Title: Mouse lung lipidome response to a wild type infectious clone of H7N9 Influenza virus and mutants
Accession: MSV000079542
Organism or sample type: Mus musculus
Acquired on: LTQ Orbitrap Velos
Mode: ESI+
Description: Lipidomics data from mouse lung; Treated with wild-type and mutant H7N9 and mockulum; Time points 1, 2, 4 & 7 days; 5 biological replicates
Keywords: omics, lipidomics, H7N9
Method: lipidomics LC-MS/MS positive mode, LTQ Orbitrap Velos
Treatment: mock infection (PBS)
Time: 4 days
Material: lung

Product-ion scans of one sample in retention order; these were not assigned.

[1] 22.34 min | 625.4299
- 219.1295/100
- 607.4457/88
- 608.2783/76
- 562.4777/41
- 440.4089/40
- 370.1971/38
- 369.1532/37
- 606.7253/30
- 567.2867/21
- 580.5186/19
- 339.2344/18
- 221.0748/18
- 222.1498/17
- 579.6942/16

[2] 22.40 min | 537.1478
- 300.0613/100
- 299.0607/94
- 149.0443/76
- 416.0356/73
- 282.0510/67
- 281.0500/61
- 345.9741/27
- 360.0266/23
- 167.0551/19
- 415.0350/19
- 344.9740/17
- 150.0428/15
- 221.0834/14
- 359.0265/13

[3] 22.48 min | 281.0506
- 263.2432/100
- 245.1992/15
- 207.2081/10
- 235.2040/9
- 221.1758/9
- 223.2086/7
- 123.1648/7
- 193.2291/5
- 262.2853/5
- 239.2845/4
- 175.1813/3
- 225.1664/3
- 183.1871/3

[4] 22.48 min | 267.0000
- 266.9980/100
- 249.1828/2
- 169.0850/2
- 98.9838/1
- 250.9666/1
- 116.9675/1
- 123.0799/1
- 239.2008/1
- 109.1009/1
- 147.1161/1
- 95.0853/1
- 109.0648/1
- 193.0001/1
- 121.1005/1

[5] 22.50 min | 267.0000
- 249.1946/100
- 231.2021/23
- 211.0789/22
- 169.1049/21
- 248.2574/13
- 209.1214/13
- 239.2817/11
- 123.1059/8
- 221.2512/7
- 207.2281/7
- 195.0637/7
- 225.1198/7
- 179.1415/6
- 151.1948/6

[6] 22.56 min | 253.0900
- 235.1212/100
- 210.9773/70
- 195.0826/44
- 217.1395/20
- 193.0607/17
- 207.0917/9
- 177.1231/7
- 197.1021/6
- 225.2202/6
- 210.2386/5
- 169.1023/5
- 111.1367/5
- 209.1361/4
- 236.1962/3

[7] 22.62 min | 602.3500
- 384.1536/100
- 584.4150/36
- 165.9940/35
- 539.4481/13
- 585.4444/13
- 567.4739/13
- 385.2255/11
- 219.2213/10
- 542.4247/10
- 392.2630/10
- 504.4537/9
- 557.5951/8
- 544.3161/7
- 525.3481/7

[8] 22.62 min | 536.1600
- 299.0607/100
- 281.0501/73
- 415.0352/58
- 149.0443/44
- 359.0273/15
- 344.9748/13
- 221.0835/10
- 341.0170/10
- 223.0628/10
- 167.0547/9
- 503.1048/9
- 239.0941/6
- 326.9655/3

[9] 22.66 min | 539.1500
- 184.0724/100
- 104.1066/30
- 300.0596/19
- 418.0301/19
- 301.0580/19
- 283.0481/16
- 185.0758/14
- 302.0580/14
- 282.0503/12
- 149.0438/12
- 299.0590/10
- 417.0315/8
- 281.0490/8
- 460.1259/6

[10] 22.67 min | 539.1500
- 522.1849/100
- 521.4458/76
- 520.4298/49
- 493.4252/47
- 506.0916/36
- 184.0545/31
- 494.4714/18
- 283.0952/13
- 481.3358/8
- 284.0824/8
- 479.3980/6
- 476.5139/5
- 282.1098/5
- 504.8983/5

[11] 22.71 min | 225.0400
- 208.9515/100
- 207.1260/81
- 183.0538/24
- 189.1424/16
- 197.0847/9
- 161.2038/6
- 165.2099/6
- 151.1560/5
- 137.1801/3
- 211.1260/3

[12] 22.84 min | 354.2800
- 103.0750/100
- 285.0083/43
- 163.1322/5
- 119.0699/5
- 266.9975/5

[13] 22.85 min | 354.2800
- 103.0436/100
- 175.0376/73
- 266.9361/47
- 337.2902/39
- 336.3637/11
- 309.2532/4
- 339.0372/4

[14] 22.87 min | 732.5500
- 184.0376/100
- 715.6162/13
- 714.6658/11
- 264.3145/9
- 408.4595/9
- 547.4052/5
- 634.6027/5
- 184.7984/3

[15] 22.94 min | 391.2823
- 148.9978/100
- 279.1256/90
- 113.0984/31
- 167.0144/24
- 261.1162/23
- 373.4187/10
- 346.2817/4
- 374.3952/3

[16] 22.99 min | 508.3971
- 445.3010/100
- 307.1465/40
- 463.2296/37
- 490.4056/8
- 289.2094/4
- 491.3672/3

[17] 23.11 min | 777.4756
- 696.3883/100
- 640.3635/15
- 759.5345/10
- 592.4680/9
- 377.1992/9
- 321.1438/6
- 584.3259/5
- 714.4983/4
- 463.3026/4
- 528.2856/4
- 508.3998/3
- 678.3994/3
- 422.2945/3

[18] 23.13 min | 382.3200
- 103.0132/100
- 364.2616/51
- 175.1662/40
- 337.2195/40
- 341.2469/23
- 322.2172/15
- 365.2534/14
- 347.3545/8
- 269.1525/7
- 324.2884/7
- 326.2246/4
- 276.1509/4
- 325.2710/4
- 338.2260/4

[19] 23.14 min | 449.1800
- 117.0095/100
- 243.0169/45
- 147.0198/37
- 165.0302/24
- 179.0458/10
- 213.0064/10
- 97.0046/9
- 361.0947/9
- 149.0356/9
- 197.0562/8
- 417.1581/6
- 159.0199/6
- 215.0820/6
- 211.0509/5

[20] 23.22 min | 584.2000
- 373.0891/100
- 371.0843/48
- 372.1079/28
- 521.3016/26
- 566.4431/17
- 539.4189/15
- 567.5021/14
- 311.2819/8
- 503.4586/7
- 357.1232/6
- 520.5914/6
- 447.1637/6
- 229.1527/5
- 538.2936/5

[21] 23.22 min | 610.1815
- 355.0682/100
- 285.0084/29
- 221.0832/25
- 299.0605/20
- 149.0441/17
- 281.0499/14
- 239.0937/13
- 400.9830/10
- 415.0341/9
- 418.9938/6
- 344.9749/5
- 184.0724/5
- 167.0546/4
- 266.9986/4

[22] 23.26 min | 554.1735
- 509.4252/100
- 537.4036/70
- 491.4009/65
- 536.4535/42
- 535.5787/29
- 473.4958/27
- 496.4136/15
- 493.5860/14
- 510.4497/13
- 508.4134/13
- 519.4996/11
- 494.4154/9
- 449.3089/9
- 283.3005/9

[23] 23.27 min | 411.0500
- 217.0170/100
- 369.1236/7
- 327.0757/5

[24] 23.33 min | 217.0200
- 199.1398/100
- 157.1457/58
- 173.0164/56
- 175.9351/41
- 155.0243/18
- 158.0620/14
- 200.2106/13
- 175.0506/12
- 181.0823/8
- 128.9771/7
- 171.0952/6
- 189.1899/5
- 143.0049/4
- 145.1026/4

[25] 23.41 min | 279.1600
- 205.0358/100
- 261.1903/49
- 149.0044/25
- 243.2405/10
- 166.9630/8
- 209.2164/4
- 251.0884/4
- 165.1822/3
- 223.1919/3

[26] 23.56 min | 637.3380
- 353.1869/100
- 581.2819/79
- 637.3405/61
- 525.2203/26
- 165.0306/19
- 297.1244/15
- 241.0618/8
- 581.1979/6
- 525.1518/5
- 393.0851/3

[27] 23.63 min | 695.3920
- 637.3383/100
- 581.2758/44
- 353.1855/25
- 184.0722/15
- 695.3860/10
- 525.2120/5
- 505.2047/3
- 265.9515/3
- 568.6511/3
- 175.8875/3
- 682.0554/3
- 278.1189/3
- 278.3487/3
- 480.9289/3

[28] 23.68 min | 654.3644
- 637.3538/100
- 636.5262/27
- 469.3545/21
- 591.4756/18
- 609.5006/7
- 573.4886/5
- 598.3767/4
- 567.4432/4
- 594.3891/4
- 555.4280/3
- 596.3169/3
- 619.5522/3

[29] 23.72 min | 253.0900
- 235.1308/100
- 211.0216/74
- 194.9884/71
- 217.1238/31
- 207.1187/18
- 193.0031/15
- 168.9927/11
- 197.2175/8
- 123.1032/8
- 225.0683/6
- 137.0917/6
- 165.1935/6
- 193.8030/6
- 141.1014/5

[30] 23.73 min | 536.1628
- 299.0604/100
- 281.0499/72
- 149.0441/68
- 344.9747/35
- 415.0345/18
- 167.0545/16
- 359.0268/13
- 221.0834/11
- 223.0622/9
- 225.0417/9
- 326.9640/8
- 341.0167/8
- 239.0937/6
- 147.0648/3

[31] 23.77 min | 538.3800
- 520.4189/100
- 521.1693/45
- 183.9881/19
- 505.1164/17
- 493.4262/10
- 282.9814/5
- 281.0285/4

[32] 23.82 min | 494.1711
- 449.4002/100
- 476.4538/41
- 431.3748/17
- 477.3611/10
- 475.3901/9
- 184.0473/8
- 458.4383/8
- 448.3996/6
- 364.2900/5
- 293.2574/5
- 434.4717/4
- 445.1975/4
- 459.5127/3
- 452.2802/3

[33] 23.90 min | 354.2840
- 103.0264/100
- 175.0155/73
- 337.1973/41
- 336.3617/11
- 266.9515/9
- 309.2088/3

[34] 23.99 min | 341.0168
- 324.8227/100
- 323.2293/93
- 281.2305/82
- 326.0741/59
- 299.3156/38
- 322.3938/35
- 296.2492/32
- 285.2158/28
- 309.2630/20
- 295.1037/16
- 305.2797/16
- 151.1098/12
- 209.1376/10
- 253.2740/9

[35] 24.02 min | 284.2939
- 266.1207/100
- 239.0548/74
- 267.1909/39
- 248.1778/21
- 256.2214/15
- 238.2160/13
- 202.1484/12
- 242.1801/11
- 249.1761/8
- 224.0650/7
- 226.0635/7
- 158.1092/7
- 152.0666/6
- 225.1238/6

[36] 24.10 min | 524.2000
- 447.1123/100
- 506.4078/52
- 184.0349/13
- 446.1792/7
- 479.3008/6
- 507.4274/3

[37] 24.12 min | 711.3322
- 613.5522/100
- 693.5934/69
- 651.3894/46
- 648.6079/46
- 652.4077/31
- 653.4736/25
- 702.5562/24
- 638.4086/24
- 535.4316/24
- 555.4618/23
- 465.3229/22
- 526.5243/19
- 635.6374/17
- 532.5606/16

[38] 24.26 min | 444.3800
- 429.1715/100
- 381.3513/82
- 399.3352/75
- 427.2836/73
- 426.4251/44
- 307.2010/14
- 341.1578/14
- 363.2721/14
- 339.2805/12
- 312.1788/11
- 386.1670/11
- 345.3156/11
- 285.2745/10
- 221.0361/10

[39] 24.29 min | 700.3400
- 599.2192/100
- 655.2822/61
- 543.1568/37
- 598.2203/24
- 542.1602/17
- 184.0721/10
- 681.0311/6
- 587.6152/6
- 345.8569/6
- 661.5343/5
- 124.8445/5
- 100.1238/5
- 194.1812/5
- 100.0355/5

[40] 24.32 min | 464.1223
- 100.1117/100
- 292.2990/68
- 95.0852/60
- 113.0594/46
- 171.1371/44
- 398.6924/35
- 97.0642/35
- 256.8436/35
- 283.0384/32
- 199.8014/31
- 337.9590/31
- 123.1172/30
- 128.9154/30
- 332.3263/29

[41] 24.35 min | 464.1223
- 447.1681/100
- 446.5036/50
- 419.3186/47
- 445.3521/21
- 401.3268/9
- 334.2998/6
- 408.2552/4
- 404.3336/4
- 403.3998/4
- 113.0118/3
- 390.4068/3
- 171.1745/3

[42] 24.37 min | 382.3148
- 103.0306/100
- 175.0539/51
- 337.2033/26
- 364.3511/23
- 365.2962/12
- 324.2155/6
- 346.3030/6
- 322.2399/5
- 319.2007/5
- 338.2345/4
- 311.3805/4
- 269.1331/3
- 270.1790/3

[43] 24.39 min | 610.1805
- 355.0682/100
- 285.0083/35
- 221.0833/28
- 299.0605/22
- 149.0441/17
- 281.0498/16
- 239.0937/16
- 400.9825/12
- 415.0341/9
- 418.9930/7
- 184.0725/5
- 344.9743/4
- 266.9977/4
- 167.0544/4

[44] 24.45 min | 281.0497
- 263.1987/100
- 221.1324/41
- 245.1946/23
- 264.1413/10
- 235.1830/8
- 239.1955/8
- 109.1466/8
- 236.2262/6
- 151.1529/6
- 192.9623/6
- 179.1350/6
- 205.1408/4
- 123.1132/4
- 220.1104/4

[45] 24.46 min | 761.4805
- 184.0723/100
- 191.1420/33
- 185.0759/13
- 151.0746/9
- 207.1367/8

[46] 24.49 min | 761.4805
- 716.4335/100
- 698.4135/88
- 548.0957/11
- 183.9944/10
- 660.3251/9
- 410.1978/8
- 576.5553/8
- 207.0540/7
- 743.6499/6
- 642.4772/6
- 604.3972/5
- 715.5377/4
- 508.3086/3

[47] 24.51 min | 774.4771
- 756.4103/100
- 589.5706/59
- 184.0271/26
- 757.6101/17
- 716.3782/15
- 633.5963/13
- 339.3789/12
- 676.6646/9
- 738.6711/9
- 729.1832/8
- 715.6687/8
- 714.5548/7
- 731.6206/7
- 687.3567/7

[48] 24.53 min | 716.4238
- 671.3970/100
- 410.1911/42
- 548.0841/25
- 207.1223/25
- 660.3533/21
- 698.6001/20
- 670.4280/15
- 699.6079/14
- 575.5977/12
- 618.5304/12
- 672.4100/9
- 604.3217/8
- 531.4898/7
- 656.3213/7

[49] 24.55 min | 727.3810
- 654.3265/100
- 669.3182/61
- 653.4049/20
- 629.5688/17
- 369.1028/10
- 370.2359/8
- 607.6554/6
- 709.4169/6

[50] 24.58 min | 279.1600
- 205.0109/100
- 261.1693/48
- 148.9913/27
- 243.2449/8
- 251.1780/7
- 163.0649/6
- 167.0685/5
- 221.0763/5
- 233.2348/4
- 209.2670/4
- 223.1365/4
- 261.9716/4
- 195.1767/4
- 139.1559/3

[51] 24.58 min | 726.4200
- 369.1812/100
- 447.1681/23
- 184.0720/12
- 653.3303/8
- 628.5402/6
- 328.0062/5
- 543.4940/5
- 175.1313/4
- 456.1705/4
- 547.7192/3
- 531.9097/3
- 319.0754/3
- 177.9927/3
- 178.0039/3

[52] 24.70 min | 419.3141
- 275.1430/100
- 127.0857/72
- 401.3513/56
- 293.1761/42
- 148.9969/14
- 356.2592/9
- 374.3545/7
- 402.3792/7
- 360.9583/7
- 383.3124/6
- 261.1858/6
- 391.4095/6
- 377.2697/5
- 363.3109/5

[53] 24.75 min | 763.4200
- 578.5698/100
- 184.0440/14
- 745.4781/12
- 700.5077/11
- 577.5273/11
- 718.5770/8
- 579.2505/4
- 665.6627/4
- 746.3375/4

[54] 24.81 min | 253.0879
- 235.1670/100
- 211.0012/51
- 194.9566/43
- 217.1136/14
- 193.1029/8
- 207.1971/8
- 197.1280/6
- 177.1936/5
- 141.0274/5
- 125.1043/5
- 191.2010/4
- 137.0378/4
- 169.0947/4
- 179.1482/3

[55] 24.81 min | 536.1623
- 299.0607/100
- 281.0502/77
- 149.0443/51
- 415.0351/45
- 344.9751/22
- 359.0273/16
- 167.0547/13
- 221.0835/13
- 341.0166/10
- 223.0627/9
- 326.9640/6
- 239.0941/5
- 104.1067/4

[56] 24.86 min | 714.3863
- 369.1810/100
- 613.2668/64
- 557.2040/44
- 313.1186/39
- 181.0252/25
- 669.3284/21
- 283.1077/11
- 184.0725/11
- 245.0932/7
- 219.1732/4
- 227.0476/4
- 189.0303/3
- 163.1108/3
- 231.0800/3

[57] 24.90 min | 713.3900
- 695.5132/100
- 655.4030/72
- 615.6287/51
- 668.3842/36
- 654.4054/34
- 685.7656/24
- 667.5626/24
- 653.3049/21
- 650.5974/20
- 572.4028/19
- 457.2619/19
- 581.3866/16
- 451.2814/15
- 523.4164/13

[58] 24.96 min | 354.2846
- 103.0538/100
- 175.0528/74
- 337.2089/36
- 266.9738/11
- 336.2940/9

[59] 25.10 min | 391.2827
- 279.0751/100
- 148.9558/99
- 113.0822/38
- 261.0120/20
- 166.9688/20
- 373.2688/11

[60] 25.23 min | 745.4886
- 700.4259/100
- 644.3505/91
- 191.0851/56
- 410.1508/27
- 532.2511/25
- 588.4282/25
- 727.5715/11
- 508.4173/6
- 699.1661/6
- 685.5175/4
- 647.6062/4
- 466.4299/4
- 701.2621/4
- 531.4390/3
